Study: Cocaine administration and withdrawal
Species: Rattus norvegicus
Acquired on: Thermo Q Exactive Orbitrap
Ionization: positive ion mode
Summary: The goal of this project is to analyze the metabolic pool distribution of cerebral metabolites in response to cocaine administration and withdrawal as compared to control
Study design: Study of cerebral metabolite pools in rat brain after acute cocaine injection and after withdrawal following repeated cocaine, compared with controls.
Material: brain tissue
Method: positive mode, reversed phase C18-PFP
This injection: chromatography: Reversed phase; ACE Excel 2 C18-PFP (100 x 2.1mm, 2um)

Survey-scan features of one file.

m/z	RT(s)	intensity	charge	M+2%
146.2	30	8.4e5	-	-
154.8	31	1.2e5	-	-
136.9	32	7.1e5	-	-
138.2	32	2.4e5	-	-
234.8	32	1.5e5	1	-
119.1	33	2.4e5	-	-
218.8	33	1.6e6	-	-
105.1	33	1.3e6	1	-
166.9	33	5.4e5	-	-
219.9	33	4.7e5	-	-
133.0	33	4.6e5	1	17
220.8	33	4.5e5	1	-
121.1	33	1.3e5	-	-
123.0	33	9.1e6	1	15
150.9	33	4.4e6	1	16
138.9	33	4.7e5	1	-
103.2	33	4.6e5	-	-
164.8	33	4.1e5	-	-
178.8	33	3.0e5	-	-
166.2	33	2.5e5	-	-
89.2	33	1.7e5	-	-
232.8	33	1.6e5	-	-
246.8	34	1.7e5	-	-
147.2	34	4.2e6	1	4
185.1	36	2.4e5	-	-
168.9	37	5.9e5	-	-
191.0	37	4.6e5	1	17
107.1	37	4.2e5	-	-
207.0	37	3.0e5	-	-
275.0	37	2.4e5	-	-
342.8	37	1.9e5	-	-
258.9	37	1.8e5	-	-
290.9	37	1.4e5	-	-
494.7	37	1.4e5	1	-
358.8	37	1.4e5	-	-
410.8	37	1.4e5	-	-
326.8	37	1.3e5	-	-
426.8	37	1.3e5	-	-
243.0	37	1.2e5	-	-
578.8	37	1.2e5	1	-
